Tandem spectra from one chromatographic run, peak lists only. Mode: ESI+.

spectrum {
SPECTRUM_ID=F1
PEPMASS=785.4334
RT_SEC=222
ProductMz, rel. int.
337.2519, 19
462.2657, 100
463.2686, 32
464.2684, 11
480.2752, 31
481.2801, 10
484.2364, 11
498.2860, 17
499.2901, 5
538.2788, 6
}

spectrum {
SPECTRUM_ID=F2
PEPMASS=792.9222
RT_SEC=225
ProductMz, rel. int.
319.2399, 7
337.2524, 25
462.2669, 100
463.2676, 40
464.2686, 10
480.2755, 31
481.2779, 12
498.2831, 13
500.2158, 10
554.2453, 6
}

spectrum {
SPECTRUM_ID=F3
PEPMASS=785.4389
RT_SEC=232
ProductMz, rel. int.
337.2535, 19
462.2657, 100
463.2673, 36
464.2685, 9
480.2769, 36
481.2804, 13
498.2847, 25
520.2665, 15
538.2807, 77
539.2814, 24
}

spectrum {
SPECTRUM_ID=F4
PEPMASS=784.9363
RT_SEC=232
ProductMz, rel. int.
337.2496, 14
462.2671, 100
463.2680, 34
464.2669, 10
480.2753, 34
481.2784, 11
498.2881, 19
520.2701, 18
538.2815, 77
539.2828, 22
}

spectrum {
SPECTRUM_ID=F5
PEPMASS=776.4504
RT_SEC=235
ProductMz, rel. int.
337.2513, 16
462.2659, 100
463.2690, 31
464.2675, 9
480.2762, 42
481.2790, 14
482.2783, 5
498.2872, 28
499.2894, 9
516.2971, 11
}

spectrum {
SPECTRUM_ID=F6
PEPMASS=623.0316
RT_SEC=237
ProductMz, rel. int.
393.9688, 21
413.9759, 15
415.9736, 15
455.9867, 21
475.9950, 25
477.9896, 40
540.0060, 97
541.0100, 13
558.0178, 34
623.0328, 100
}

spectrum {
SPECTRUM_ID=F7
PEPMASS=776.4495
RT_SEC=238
ProductMz, rel. int.
337.2512, 16
338.2541, 4
462.2655, 100
463.2693, 31
464.2668, 10
480.2759, 44
481.2799, 14
498.2868, 27
499.2907, 9
516.2967, 10
}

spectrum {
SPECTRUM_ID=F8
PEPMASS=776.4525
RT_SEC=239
ProductMz, rel. int.
337.2516, 15
338.2547, 4
462.2661, 100
463.2698, 31
464.2671, 9
480.2762, 43
481.2801, 13
498.2868, 27
499.2904, 9
516.2970, 10
}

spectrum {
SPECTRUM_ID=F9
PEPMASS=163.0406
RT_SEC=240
ProductMz, rel. int.
105.0367, 36
106.0411, 3
120.0217, 4
133.0296, 51
134.0307, 8
135.0454, 100
136.0474, 8
138.0297, 9
139.0410, 4
163.0415, 52
}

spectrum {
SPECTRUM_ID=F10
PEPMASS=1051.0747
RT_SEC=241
ProductMz, rel. int.
462.2641, 100
463.2714, 31
480.2772, 81
481.2794, 25
498.2904, 85
499.2895, 18
516.2951, 49
538.2807, 75
1031.5978, 32
1032.5873, 19
}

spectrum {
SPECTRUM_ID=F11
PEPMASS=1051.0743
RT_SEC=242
ProductMz, rel. int.
462.2680, 100
463.2683, 23
480.2762, 82
481.2830, 28
498.2865, 78
499.2933, 42
516.3020, 55
538.2810, 71
1031.6038, 39
1032.6090, 22
}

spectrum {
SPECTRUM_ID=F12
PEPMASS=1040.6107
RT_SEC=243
ProductMz, rel. int.
462.2660, 73
480.2768, 68
481.2801, 24
498.2884, 84
499.2898, 29
516.3010, 50
538.2808, 100
539.2868, 38
1031.5940, 62
1032.5974, 39
}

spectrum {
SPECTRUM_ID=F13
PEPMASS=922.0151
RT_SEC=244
ProductMz, rel. int.
337.2511, 3
403.1852, 5
462.2095, 5
462.2709, 18
463.2707, 5
464.2426, 4
480.2810, 4
481.2893, 3
498.2787, 3
922.0096, 100
}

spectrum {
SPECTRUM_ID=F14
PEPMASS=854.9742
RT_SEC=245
ProductMz, rel. int.
337.2520, 13
462.2673, 100
463.2693, 29
464.2694, 10
480.2767, 64
481.2820, 21
498.2874, 61
499.2873, 20
516.3001, 31
517.3040, 7
}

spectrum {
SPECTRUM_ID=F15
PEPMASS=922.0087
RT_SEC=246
ProductMz, rel. int.
319.2550, 3
333.1303, 3
404.1918, 3
462.1089, 2
462.2606, 19
463.2649, 7
480.2824, 6
538.2346, 3
776.2615, 2
922.0159, 100
}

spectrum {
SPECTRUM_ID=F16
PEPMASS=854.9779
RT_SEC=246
ProductMz, rel. int.
337.2467, 11
462.2675, 100
463.2660, 21
464.2664, 11
480.2748, 54
481.2804, 15
498.2152, 6
498.2870, 54
499.2894, 12
516.3001, 22
}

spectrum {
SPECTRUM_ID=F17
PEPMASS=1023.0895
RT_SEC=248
ProductMz, rel. int.
462.2644, 54
463.2711, 14
480.2743, 57
481.2754, 14
482.2781, 8
498.2862, 100
499.2867, 32
500.2768, 11
516.2993, 35
517.2991, 8
}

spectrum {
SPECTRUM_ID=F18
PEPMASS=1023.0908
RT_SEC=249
ProductMz, rel. int.
462.2667, 59
463.2690, 18
480.2764, 58
481.2858, 20
498.2888, 100
499.2926, 30
500.2829, 12
516.2985, 37
517.3030, 13
1013.5856, 10
}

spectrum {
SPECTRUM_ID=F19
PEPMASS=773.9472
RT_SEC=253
ProductMz, rel. int.
337.2521, 16
462.2658, 100
463.2702, 29
464.2679, 8
480.2764, 41
481.2789, 13
482.2795, 5
498.2872, 28
499.2917, 9
516.2991, 10
}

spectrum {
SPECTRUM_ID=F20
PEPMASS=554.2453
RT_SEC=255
ProductMz, rel. int.
126.0270, 1
145.1050, 2
184.0737, 2
227.1445, 2
462.2668, 2
500.2123, 3
518.2236, 4
536.2311, 13
537.2330, 3
554.2443, 100
}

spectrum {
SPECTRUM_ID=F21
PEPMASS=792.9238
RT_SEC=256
ProductMz, rel. int.
337.2531, 19
462.2657, 100
463.2644, 28
464.2704, 12
480.2758, 35
481.2783, 18
498.2844, 17
520.2762, 12
538.2783, 41
539.2790, 10
}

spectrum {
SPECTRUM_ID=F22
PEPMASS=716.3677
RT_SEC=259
ProductMz, rel. int.
126.0234, 33
236.0568, 40
251.1815, 33
267.1726, 34
337.2511, 58
393.2752, 54
518.2945, 100
519.3004, 29
533.2769, 32
662.3345, 31
}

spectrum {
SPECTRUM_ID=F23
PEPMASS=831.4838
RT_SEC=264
ProductMz, rel. int.
339.2707, 3
464.2816, 100
465.2856, 30
466.2829, 8
482.2918, 23
483.2962, 7
484.2955, 2
500.3039, 19
501.3065, 5
}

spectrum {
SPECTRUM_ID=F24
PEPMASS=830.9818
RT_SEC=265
ProductMz, rel. int.
339.2689, 2
464.2813, 100
465.2836, 31
466.2832, 9
482.2910, 25
483.2957, 7
484.2952, 2
500.3033, 20
501.3058, 6
}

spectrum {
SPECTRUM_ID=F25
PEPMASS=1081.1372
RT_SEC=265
ProductMz, rel. int.
464.2823, 100
465.2850, 28
466.2864, 10
482.2929, 66
483.2951, 18
500.3031, 74
501.3059, 25
502.3081, 7
999.6057, 23
1000.6080, 14
}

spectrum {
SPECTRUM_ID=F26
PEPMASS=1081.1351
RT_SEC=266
ProductMz, rel. int.
464.2821, 100
465.2846, 29
466.2821, 8
482.2927, 58
483.2965, 17
500.3032, 63
501.3060, 20
502.3022, 7
999.6048, 20
1000.6050, 11
}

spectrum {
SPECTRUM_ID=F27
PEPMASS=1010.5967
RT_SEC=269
ProductMz, rel. int.
462.2665, 18
464.2809, 100
465.2843, 29
480.2753, 19
482.2921, 52
498.2865, 20
500.3022, 87
501.3080, 24
522.2859, 77
523.2878, 27
}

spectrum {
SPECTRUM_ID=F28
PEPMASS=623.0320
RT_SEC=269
ProductMz, rel. int.
331.9552, 12
393.9702, 22
413.9756, 15
415.9705, 13
455.9872, 20
475.9940, 23
477.9883, 39
540.0063, 100
558.0172, 31
623.0325, 89
}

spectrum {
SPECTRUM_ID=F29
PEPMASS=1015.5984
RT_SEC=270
ProductMz, rel. int.
462.2660, 69
463.2695, 21
464.2807, 100
465.2833, 35
466.2837, 11
480.2783, 31
482.2901, 22
498.2883, 16
500.3035, 20
522.2859, 19
}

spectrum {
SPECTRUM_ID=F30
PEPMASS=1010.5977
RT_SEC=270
ProductMz, rel. int.
462.2668, 19
464.2826, 100
465.2849, 28
482.2930, 49
498.2869, 16
500.3014, 86
501.3036, 24
522.2855, 80
523.2889, 25
999.6046, 16
}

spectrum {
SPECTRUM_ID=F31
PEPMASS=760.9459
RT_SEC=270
ProductMz, rel. int.
184.0752, 9
397.2714, 9
464.2802, 100
465.2848, 30
482.2932, 20
486.2648, 11
500.3061, 14
504.2745, 22
522.2849, 75
523.2905, 21
}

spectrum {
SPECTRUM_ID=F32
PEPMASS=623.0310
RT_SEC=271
ProductMz, rel. int.
393.9690, 25
413.9789, 15
415.9721, 14
455.9867, 18
475.9921, 22
477.9892, 39
540.0065, 98
541.0088, 14
558.0164, 32
623.0317, 100
}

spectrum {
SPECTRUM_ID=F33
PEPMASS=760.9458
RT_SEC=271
ProductMz, rel. int.
184.0771, 9
464.2812, 100
465.2841, 36
466.2853, 9
482.2893, 14
500.3048, 15
504.2755, 22
522.2841, 75
523.2869, 21
524.2855, 8
}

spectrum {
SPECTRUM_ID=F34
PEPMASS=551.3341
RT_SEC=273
ProductMz, rel. int.
126.0232, 42
144.1039, 18
184.0745, 31
237.2206, 13
301.2372, 31
372.2183, 20
425.3372, 18
426.3210, 100
427.3241, 37
551.3358, 81
}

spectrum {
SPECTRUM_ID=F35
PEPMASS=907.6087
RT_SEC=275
ProductMz, rel. int.
337.2511, 11
354.2777, 51
355.2807, 15
372.2880, 36
373.2917, 10
408.3103, 20
464.2811, 100
465.2832, 31
482.2924, 19
500.3041, 17
}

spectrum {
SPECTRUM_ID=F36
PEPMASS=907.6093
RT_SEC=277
ProductMz, rel. int.
337.2470, 6
354.2806, 21
355.2822, 9
372.2899, 18
462.2666, 7
464.2798, 100
465.2816, 24
466.2819, 6
482.2907, 14
500.3031, 16
}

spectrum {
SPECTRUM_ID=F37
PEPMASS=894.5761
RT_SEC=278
ProductMz, rel. int.
339.2668, 7
464.2811, 100
465.2862, 35
466.2844, 9
467.2823, 2
482.2901, 15
483.2958, 6
500.2994, 12
501.3089, 3
}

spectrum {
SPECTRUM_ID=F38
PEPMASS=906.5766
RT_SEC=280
ProductMz, rel. int.
339.2695, 5
340.2612, 2
354.2810, 4
464.2812, 100
465.2852, 30
466.2839, 9
482.2961, 14
483.2933, 4
500.2971, 11
501.3090, 4
}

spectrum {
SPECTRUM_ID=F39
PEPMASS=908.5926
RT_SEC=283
ProductMz, rel. int.
339.2701, 6
354.2722, 4
372.2896, 3
464.2815, 100
465.2835, 36
466.2874, 9
482.2909, 12
483.2936, 2
500.2939, 4
501.3100, 3
}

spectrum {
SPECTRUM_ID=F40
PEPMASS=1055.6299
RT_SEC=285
ProductMz, rel. int.
464.2816, 6
502.2970, 100
503.3008, 31
504.3009, 8
520.3079, 36
521.3120, 12
538.3182, 46
539.3212, 14
556.3290, 40
557.3314, 12
}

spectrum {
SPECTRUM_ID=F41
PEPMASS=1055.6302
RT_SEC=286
ProductMz, rel. int.
377.2827, 7
502.2977, 100
503.3008, 32
504.2993, 9
520.3071, 37
521.3115, 11
538.3178, 43
539.3223, 14
556.3291, 37
557.3340, 11
}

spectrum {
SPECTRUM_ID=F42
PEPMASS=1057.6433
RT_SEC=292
ProductMz, rel. int.
464.2819, 15
502.3019, 12
504.3128, 100
505.3167, 32
506.3140, 9
522.3232, 61
523.3246, 20
524.3192, 6
540.3336, 18
558.3480, 7
}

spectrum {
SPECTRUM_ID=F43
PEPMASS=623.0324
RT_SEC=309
ProductMz, rel. int.
331.9564, 13
393.9701, 22
413.9767, 15
455.9891, 14
475.9931, 25
477.9863, 37
540.0049, 100
541.0068, 12
558.0139, 35
623.0314, 89
}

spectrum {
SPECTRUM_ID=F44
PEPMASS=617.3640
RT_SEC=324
ProductMz, rel. int.
165.0957, 11
203.0502, 10
267.1727, 6
299.1325, 11
425.3066, 5
477.9890, 6
540.0128, 12
558.0132, 5
615.3445, 10
617.3657, 100
}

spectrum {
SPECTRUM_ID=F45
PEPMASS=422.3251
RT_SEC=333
ProductMz, rel. int.
95.0878, 22
105.0751, 7
107.0878, 7
109.1044, 31
123.1195, 15
133.1006, 8
144.1021, 40
145.1031, 11
184.0750, 12
422.3247, 100
}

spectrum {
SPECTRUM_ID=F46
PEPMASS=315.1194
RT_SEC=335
ProductMz, rel. int.
109.0966, 6
149.0312, 10
175.1179, 10
211.1140, 7
259.0452, 7
273.0244, 6
278.2675, 6
296.2892, 12
301.1368, 9
315.1180, 100
}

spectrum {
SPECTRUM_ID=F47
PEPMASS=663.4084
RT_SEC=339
ProductMz, rel. int.
184.0765, 10
188.0916, 6
220.0370, 3
361.2715, 8
469.3579, 5
487.2781, 4
487.3737, 100
488.3817, 30
489.3671, 5
663.4118, 9
}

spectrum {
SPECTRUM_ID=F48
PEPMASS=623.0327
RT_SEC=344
ProductMz, rel. int.
165.0934, 36
393.9724, 24
413.9748, 15
415.9727, 13
455.9809, 18
475.9938, 24
477.9886, 39
540.0078, 100
558.0199, 28
623.0327, 97
}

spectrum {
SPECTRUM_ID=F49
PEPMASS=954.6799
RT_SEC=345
ProductMz, rel. int.
104.1087, 14
184.0742, 45
185.0797, 4
361.2715, 5
462.2537, 2
502.2930, 8
503.3030, 3
520.3370, 100
521.3399, 26
522.3405, 6
}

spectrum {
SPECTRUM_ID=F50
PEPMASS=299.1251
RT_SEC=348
ProductMz, rel. int.
107.0872, 9
131.9687, 6
133.0251, 6
163.1431, 7
184.0744, 10
214.9440, 9
226.1612, 6
243.0749, 7
256.0221, 7
299.1272, 100
}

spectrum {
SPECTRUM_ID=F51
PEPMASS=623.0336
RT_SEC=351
ProductMz, rel. int.
165.0916, 14
184.0774, 16
393.9661, 19
415.9704, 13
455.9883, 18
475.9955, 21
477.9869, 36
540.0073, 100
558.0148, 27
623.0311, 93
}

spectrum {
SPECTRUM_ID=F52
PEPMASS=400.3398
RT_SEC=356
ProductMz, rel. int.
95.0846, 8
144.1018, 19
199.1476, 9
227.1698, 8
229.1980, 9
233.0385, 10
251.0535, 13
327.0762, 100
328.0780, 26
400.3372, 77
}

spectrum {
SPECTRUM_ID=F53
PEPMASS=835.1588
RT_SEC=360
ProductMz, rel. int.
355.0548, 9
364.0604, 30
373.0673, 22
509.0851, 100
509.5869, 61
510.0895, 21
518.0912, 49
518.5926, 27
519.0928, 10
529.5984, 8
}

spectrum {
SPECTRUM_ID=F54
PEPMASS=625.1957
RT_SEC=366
ProductMz, rel. int.
184.0767, 17
297.1080, 9
299.1250, 100
300.1271, 16
349.0582, 16
477.9911, 7
540.0045, 15
558.0170, 7
622.0293, 84
623.0329, 27
}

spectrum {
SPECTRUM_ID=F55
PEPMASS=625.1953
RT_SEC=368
ProductMz, rel. int.
184.0713, 5
245.0785, 30
246.0824, 5
299.1247, 100
300.1262, 16
349.0600, 13
477.9916, 4
540.0043, 9
622.0300, 54
623.0272, 20
}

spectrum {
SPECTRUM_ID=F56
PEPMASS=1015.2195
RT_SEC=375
ProductMz, rel. int.
349.0580, 100
350.0627, 18
351.0562, 2
363.0734, 78
364.0762, 12
367.0695, 4
381.0818, 2
}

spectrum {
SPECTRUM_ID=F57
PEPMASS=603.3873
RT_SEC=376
ProductMz, rel. int.
151.0813, 5
163.0014, 7
165.0925, 21
181.0110, 6
184.0735, 34
199.0227, 100
200.0247, 5
217.0319, 43
427.3533, 9
603.3835, 20
}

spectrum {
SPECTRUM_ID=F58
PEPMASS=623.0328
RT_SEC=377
ProductMz, rel. int.
165.0943, 24
184.0743, 97
393.9684, 16
455.9917, 19
475.9926, 24
477.9886, 41
540.0051, 100
541.0098, 15
558.0160, 31
623.0286, 72
}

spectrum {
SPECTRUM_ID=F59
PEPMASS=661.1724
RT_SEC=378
ProductMz, rel. int.
149.0241, 14
184.0750, 59
299.1240, 25
335.1201, 100
336.1248, 20
337.0958, 19
349.0578, 15
483.3535, 15
485.3587, 40
486.3603, 13
}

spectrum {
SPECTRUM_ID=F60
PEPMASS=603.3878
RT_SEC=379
ProductMz, rel. int.
151.0758, 32
165.0926, 100
175.0770, 19
184.0740, 51
199.0229, 57
205.1242, 16
217.0318, 33
301.1408, 16
427.3518, 23
603.3921, 16
}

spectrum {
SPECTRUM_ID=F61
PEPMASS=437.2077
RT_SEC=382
ProductMz, rel. int.
195.0139, 36
241.0022, 31
259.0128, 14
271.0829, 21
297.0635, 100
315.0744, 43
353.1251, 41
371.0074, 20
409.1902, 37
427.0652, 22
}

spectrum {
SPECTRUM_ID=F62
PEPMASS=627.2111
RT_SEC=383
ProductMz, rel. int.
184.0753, 3
301.1396, 100
302.1435, 16
303.1451, 3
349.0569, 13
350.0614, 3
}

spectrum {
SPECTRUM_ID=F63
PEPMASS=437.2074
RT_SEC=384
ProductMz, rel. int.
195.0135, 27
241.0018, 30
271.0849, 23
297.0634, 100
298.0734, 15
315.0736, 38
353.1264, 40
371.0044, 20
409.1870, 30
427.0692, 18
}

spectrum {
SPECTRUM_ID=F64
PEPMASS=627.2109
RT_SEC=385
ProductMz, rel. int.
184.0749, 3
301.1396, 100
302.1448, 17
349.0573, 13
350.0596, 3
}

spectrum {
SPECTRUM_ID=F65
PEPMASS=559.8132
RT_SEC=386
ProductMz, rel. int.
104.1104, 56
184.0728, 86
240.0996, 100
297.0628, 52
353.1285, 73
381.3118, 84
399.3289, 64
420.7338, 92
477.2266, 48
506.3604, 93
}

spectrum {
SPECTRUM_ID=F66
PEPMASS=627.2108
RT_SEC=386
ProductMz, rel. int.
184.0736, 3
301.1398, 100
302.1432, 18
349.0589, 16
350.0613, 3
}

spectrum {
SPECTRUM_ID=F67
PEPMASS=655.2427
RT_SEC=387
ProductMz, rel. int.
104.1098, 2
165.0911, 6
184.0748, 22
301.1402, 100
302.1440, 15
303.1398, 3
327.0790, 19
328.0744, 2
377.0883, 24
378.0903, 7
}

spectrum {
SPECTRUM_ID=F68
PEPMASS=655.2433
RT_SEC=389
ProductMz, rel. int.
141.0187, 4
165.0909, 13
177.0908, 4
184.0740, 37
301.1398, 100
302.1439, 20
327.0744, 21
377.0904, 25
378.0920, 6
462.3664, 4
}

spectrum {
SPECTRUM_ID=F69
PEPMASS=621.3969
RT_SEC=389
ProductMz, rel. int.
141.0196, 14
165.0930, 100
166.0964, 10
184.0736, 32
205.1224, 19
327.0734, 20
427.3520, 15
445.3633, 35
446.3691, 12
540.0072, 21
}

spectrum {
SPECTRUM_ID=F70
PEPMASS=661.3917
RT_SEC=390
ProductMz, rel. int.
184.0750, 21
185.0774, 2
199.0253, 4
385.1957, 3
485.3586, 100
486.3600, 30
487.3662, 5
661.3908, 7
}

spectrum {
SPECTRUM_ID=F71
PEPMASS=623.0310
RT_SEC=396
ProductMz, rel. int.
165.0929, 7
184.0751, 10
301.1397, 100
327.0785, 17
349.0580, 17
427.3552, 4
477.9869, 10
540.0074, 23
558.0151, 6
623.0318, 55
}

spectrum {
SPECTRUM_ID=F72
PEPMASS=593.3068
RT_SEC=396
ProductMz, rel. int.
245.0797, 6
301.1404, 52
302.1444, 8
315.1552, 100
316.1592, 19
317.1684, 3
}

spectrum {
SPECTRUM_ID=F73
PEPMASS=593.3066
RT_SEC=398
ProductMz, rel. int.
151.0780, 2
184.0749, 4
245.0785, 6
301.1390, 53
302.1440, 9
313.1788, 3
315.1550, 100
316.1567, 21
317.1588, 4
}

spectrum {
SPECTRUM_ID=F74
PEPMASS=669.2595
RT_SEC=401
ProductMz, rel. int.
184.0741, 67
185.0797, 4
301.1400, 100
302.1442, 16
327.0735, 4
391.1044, 68
392.1081, 18
393.1084, 4
}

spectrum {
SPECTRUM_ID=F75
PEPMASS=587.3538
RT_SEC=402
ProductMz, rel. int.
264.2682, 6
301.1393, 100
302.1440, 16
309.2025, 56
310.2054, 10
}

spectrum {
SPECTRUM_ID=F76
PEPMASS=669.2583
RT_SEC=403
ProductMz, rel. int.
184.0733, 46
185.0753, 7
301.1403, 100
302.1427, 19
303.1443, 3
327.0795, 7
391.1039, 72
392.1046, 19
393.1101, 4
489.3571, 7
}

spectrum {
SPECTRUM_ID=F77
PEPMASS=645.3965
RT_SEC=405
ProductMz, rel. int.
146.9815, 23
184.0748, 90
301.1416, 92
439.3412, 14
461.3203, 87
462.3213, 19
469.2646, 14
469.3634, 100
470.3663, 54
585.3149, 28
}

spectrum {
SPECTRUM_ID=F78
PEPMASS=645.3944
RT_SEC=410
ProductMz, rel. int.
184.0391, 8
184.0738, 68
199.0180, 23
301.1354, 52
302.1499, 8
468.3374, 7
469.3657, 100
470.2934, 8
470.3638, 30
585.3253, 6
}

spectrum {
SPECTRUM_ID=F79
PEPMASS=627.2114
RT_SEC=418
ProductMz, rel. int.
301.1393, 100
302.1432, 21
349.0575, 15
350.0508, 2
}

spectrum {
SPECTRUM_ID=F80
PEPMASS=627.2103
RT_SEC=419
ProductMz, rel. int.
184.0754, 3
301.1398, 100
302.1444, 18
349.0574, 14
350.0606, 2
}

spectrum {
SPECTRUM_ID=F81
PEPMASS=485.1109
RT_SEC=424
ProductMz, rel. int.
184.0741, 10
225.0605, 3
227.0397, 4
263.0467, 5
299.0685, 2
301.0564, 2
302.0659, 2
319.1076, 7
375.1688, 11
485.1106, 100
}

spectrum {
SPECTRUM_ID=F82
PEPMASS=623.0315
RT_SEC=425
ProductMz, rel. int.
184.0751, 23
301.1413, 85
343.1854, 18
413.9764, 15
455.9872, 14
475.9886, 14
477.9915, 34
540.0068, 100
558.0149, 28
623.0328, 76
}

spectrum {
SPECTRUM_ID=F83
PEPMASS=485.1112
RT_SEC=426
ProductMz, rel. int.
184.0740, 29
225.0556, 6
263.0408, 19
301.0602, 9
319.0453, 5
319.1107, 43
375.1681, 45
376.1772, 10
431.2399, 6
485.1131, 100
}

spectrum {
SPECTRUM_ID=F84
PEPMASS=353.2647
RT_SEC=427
ProductMz, rel. int.
101.0450, 6
169.0871, 5
184.0722, 100
185.0850, 8
264.2350, 6
264.2633, 17
265.2777, 8
268.9744, 6
331.2196, 6
353.2621, 43
}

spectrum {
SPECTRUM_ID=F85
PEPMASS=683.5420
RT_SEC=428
ProductMz, rel. int.
184.0745, 41
350.0630, 3
353.2651, 100
354.2671, 19
355.1795, 5
355.2228, 17
355.2792, 3
356.2261, 4
402.2350, 3
503.3678, 7
}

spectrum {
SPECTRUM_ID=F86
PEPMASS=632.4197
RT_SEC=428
ProductMz, rel. int.
184.0746, 10
301.1405, 100
302.0908, 2
302.1451, 18
303.1400, 4
353.2626, 4
355.2235, 20
356.2253, 5
}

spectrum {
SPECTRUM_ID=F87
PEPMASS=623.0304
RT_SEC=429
ProductMz, rel. int.
184.0736, 20
301.1403, 100
327.0754, 17
343.1902, 33
393.9694, 18
475.9987, 21
477.9913, 35
540.0069, 68
558.0192, 24
623.0335, 83
}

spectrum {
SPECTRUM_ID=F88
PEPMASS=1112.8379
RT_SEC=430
ProductMz, rel. int.
146.9824, 16
184.0730, 5
599.5023, 14
600.5017, 6
723.4885, 28
724.4941, 11
782.5685, 100
783.4174, 4
783.5701, 49
784.5748, 14
}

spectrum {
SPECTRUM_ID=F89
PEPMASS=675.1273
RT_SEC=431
ProductMz, rel. int.
184.0736, 100
185.0794, 5
301.1384, 4
349.0591, 28
349.2137, 15
350.0664, 6
350.2136, 2
373.2169, 3
399.2435, 2
401.2431, 3
}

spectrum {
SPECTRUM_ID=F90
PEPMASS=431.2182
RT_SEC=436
ProductMz, rel. int.
151.0563, 5
184.0750, 21
198.0620, 11
227.1101, 9
228.1059, 12
339.2201, 6
344.9773, 12
375.1035, 6
375.1491, 5
431.2208, 100
}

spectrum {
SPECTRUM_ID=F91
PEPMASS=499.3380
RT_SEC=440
ProductMz, rel. int.
106.0726, 3
180.9881, 3
184.0732, 29
201.1660, 3
208.0172, 3
281.2128, 3
321.2605, 3
464.2822, 6
481.3098, 7
499.3389, 100
}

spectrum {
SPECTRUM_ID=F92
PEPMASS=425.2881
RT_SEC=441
ProductMz, rel. int.
111.0817, 5
146.9900, 5
170.0800, 7
175.0283, 5
184.0760, 22
255.0842, 15
256.0880, 6
275.2024, 5
350.2323, 7
425.2863, 100
}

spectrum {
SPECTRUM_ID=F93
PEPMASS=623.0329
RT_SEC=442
ProductMz, rel. int.
184.0717, 20
301.1387, 37
393.9734, 30
413.9738, 16
455.9888, 19
475.9942, 19
477.9858, 42
540.0072, 88
558.0161, 35
623.0317, 100
}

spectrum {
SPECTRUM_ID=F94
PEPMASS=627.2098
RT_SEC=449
ProductMz, rel. int.
184.0757, 9
301.1395, 100
302.1420, 19
303.1485, 3
349.0602, 19
350.0562, 3
}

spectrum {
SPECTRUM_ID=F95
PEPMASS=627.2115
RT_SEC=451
ProductMz, rel. int.
165.0927, 2
184.0733, 10
301.1382, 100
302.1400, 18
349.0544, 20
403.1100, 2
624.0262, 3
}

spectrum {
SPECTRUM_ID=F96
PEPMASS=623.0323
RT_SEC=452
ProductMz, rel. int.
184.0741, 32
301.1387, 36
393.9674, 25
413.9734, 15
455.9895, 22
475.9829, 15
477.9859, 33
540.0038, 81
558.0181, 26
623.0336, 100
}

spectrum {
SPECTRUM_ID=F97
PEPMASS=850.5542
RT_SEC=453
ProductMz, rel. int.
146.9827, 12
184.0747, 100
185.0775, 5
577.5286, 3
599.4954, 7
600.5110, 4
723.4926, 7
724.5104, 2
782.5750, 11
783.5580, 6
}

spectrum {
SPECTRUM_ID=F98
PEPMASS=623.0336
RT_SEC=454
ProductMz, rel. int.
184.0758, 30
301.1395, 47
393.9657, 23
413.9771, 19
455.9819, 24
475.9902, 24
477.9891, 45
540.0057, 88
558.0195, 28
623.0331, 100
}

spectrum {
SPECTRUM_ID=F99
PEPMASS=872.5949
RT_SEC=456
ProductMz, rel. int.
146.9834, 5
184.0748, 100
689.5286, 28
690.5311, 13
691.5387, 4
813.4539, 4
813.5276, 16
814.5308, 9
870.5438, 4
872.5980, 10
}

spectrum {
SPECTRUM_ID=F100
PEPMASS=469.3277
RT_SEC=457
ProductMz, rel. int.
133.0790, 2
184.0731, 11
187.0382, 100
188.0427, 12
205.0256, 2
205.0502, 3
469.3258, 12
}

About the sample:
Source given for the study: animalia
Acquired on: maXis
Preparation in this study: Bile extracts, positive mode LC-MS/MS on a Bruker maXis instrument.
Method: positive mode LC-MS/MS, maXis
Material: bile
Project: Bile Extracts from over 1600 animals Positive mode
